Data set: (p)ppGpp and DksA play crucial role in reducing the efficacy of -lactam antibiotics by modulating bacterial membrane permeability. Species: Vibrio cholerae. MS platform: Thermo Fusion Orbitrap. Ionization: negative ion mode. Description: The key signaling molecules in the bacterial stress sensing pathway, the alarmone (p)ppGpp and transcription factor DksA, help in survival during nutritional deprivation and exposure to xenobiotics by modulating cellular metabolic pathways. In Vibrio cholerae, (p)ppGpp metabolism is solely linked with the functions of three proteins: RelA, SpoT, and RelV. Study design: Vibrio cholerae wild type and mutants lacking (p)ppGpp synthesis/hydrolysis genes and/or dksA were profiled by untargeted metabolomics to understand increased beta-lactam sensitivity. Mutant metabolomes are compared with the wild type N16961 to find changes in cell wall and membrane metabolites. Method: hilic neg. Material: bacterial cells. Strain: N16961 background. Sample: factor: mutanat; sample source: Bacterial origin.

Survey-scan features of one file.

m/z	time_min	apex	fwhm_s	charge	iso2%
720.4361	1.61	1.9e4	14	1	28
788.4412	1.61	1.8e4	21	-	-
115.9206	1.61	1.7e4	12	-	-
881.6353	1.61	1.5e4	5	-	-
886.2724	1.61	1.5e4	9	-	-
884.2750	1.61	1.5e4	9	-	-
790.4572	1.61	1.5e4	19	1	49
912.2872	1.61	1.4e4	9	-	-
330.6999	1.61	1.3e4	18	-	-
158.8466	1.61	1.2e4	27	-	-
285.1263	1.61	1.2e4	14	-	-
336.6915	1.61	9.0e3	14	-	-
203.0496	1.61	8.8e3	16	-	-
681.4270	1.61	8.8e3	9	-	-
242.7904	1.61	8.2e3	11	-	-
331.1498	1.61	8.0e3	12	-	-
170.9968	1.61	7.5e3	11	-	-
846.6620	1.61	7.3e3	18	-	-
406.6297	1.61	6.7e3	11	-	-
168.8575	1.61	6.7e3	9	-	-
820.3843	1.61	6.5e3	9	-	-
788.5091	1.61	6.5e3	14	-	-
734.3940	1.61	6.1e3	19	-	-
790.4383	1.61	5.9e3	18	-	-
158.9117	1.61	5.5e3	19	-	-
408.9466	1.61	4.3e3	7	-	-
182.8345	1.64	5.1e4	16	-	-
184.8315	1.64	4.5e4	16	-	-
222.9681	1.64	3.7e4	14	-	-
293.0548	1.64	3.6e4	11	-	-
277.0598	1.64	3.3e4	12	-	-
297.1532	1.64	3.3e4	14	1	-
166.8348	1.64	2.5e4	16	-	-
329.1527	1.64	2.2e4	12	-	-
141.9237	1.64	2.0e4	35	-	-
132.9000	1.64	1.9e4	18	-	-
208.9346	1.64	1.8e4	12	-	-
181.0506	1.64	1.8e4	21	-	-
94.9807	1.64	1.8e4	14	-	-
166.8366	1.64	1.6e4	14	-	-
118.9181	1.64	1.6e4	18	-	-
137.8917	1.64	1.6e4	30	-	-
202.9604	1.64	1.5e4	23	-	-
186.8285	1.64	1.4e4	16	-	-
645.4507	1.64	1.4e4	14	1	-
312.1722	1.64	1.3e4	21	-	-
746.4527	1.64	1.2e4	18	-	-
99.9256	1.64	1.1e4	46	-	-
117.9285	1.64	1.1e4	19	-	-
279.0569	1.64	1.0e4	12	-	-
100.9334	1.64	6.9e3	11	-	-
848.3153	1.64	6.4e3	9	-	-
192.9586	1.64	5.9e3	21	-	-
204.9575	1.64	5.5e3	9	-	-
675.4724	1.64	5.3e3	11	-	-
135.8946	1.67	4.4e4	23	-	-
158.9390	1.67	3.5e4	28	-	-
345.0609	1.67	2.8e4	12	-	-
166.9837	1.67	2.1e4	18	-	-
295.0518	1.67	1.0e4	16	-	-
168.8319	1.67	9.7e3	12	-	-
210.9316	1.67	9.0e3	9	-	-
221.9706	1.67	7.3e3	12	-	-
166.8605	1.67	6.3e3	9	-	-
719.5438	1.67	5.8e3	21	-	-
382.8864	1.67	5.5e3	25	-	-
215.0328	1.67	5.3e3	7	-	-
135.9709	1.70	1.0e4	34	-	-
402.2703	1.70	9.0e3	7	-	-
161.8423	1.70	8.3e3	18	-	-
114.8940	1.70	8.3e3	23	-	-
173.0042	1.70	7.0e3	18	-	-
96.9219	1.73	1.0e4	41	-	-
96.0089	1.73	6.4e3	30	-	-
87.0450	1.76	2.1e4	35	-	-
374.2388	1.76	2.1e4	9	-	-
376.2360	1.76	1.6e4	7	-	-
166.0509	1.79	3.1e4	18	-	-
842.2403	1.79	1.6e4	51	-	-
146.9965	1.79	9.6e3	11	-	-
136.8928	1.79	7.8e3	19	-	-
178.8429	1.79	6.7e3	14	-	-
168.0665	1.88	1.8e4	20	-	-
700.9775	1.88	1.4e4	67	-	-
362.2468	1.88	8.7e3	7	-	-
840.7431	1.88	7.2e3	14	-	-
506.6332	1.88	7.2e3	14	-	-
843.7387	1.91	1.3e4	37	-	-
949.7451	1.91	1.0e4	27	2	-
986.9902	1.91	1.0e4	14	-	-
218.9026	1.91	9.7e3	32	-	-
702.3096	1.94	1.4e4	67	-	-
987.6569	1.94	1.1e4	16	-	-
683.3104	1.94	8.0e3	14	-	-
216.9055	1.97	1.8e4	71	-	-
298.0701	1.97	1.6e4	32	-	-
945.7605	1.97	1.1e4	12	-	-
821.0048	1.97	1.1e4	27	-	-
818.3421	1.97	9.3e3	18	-	-
339.9475	1.97	9.1e3	20	-	-
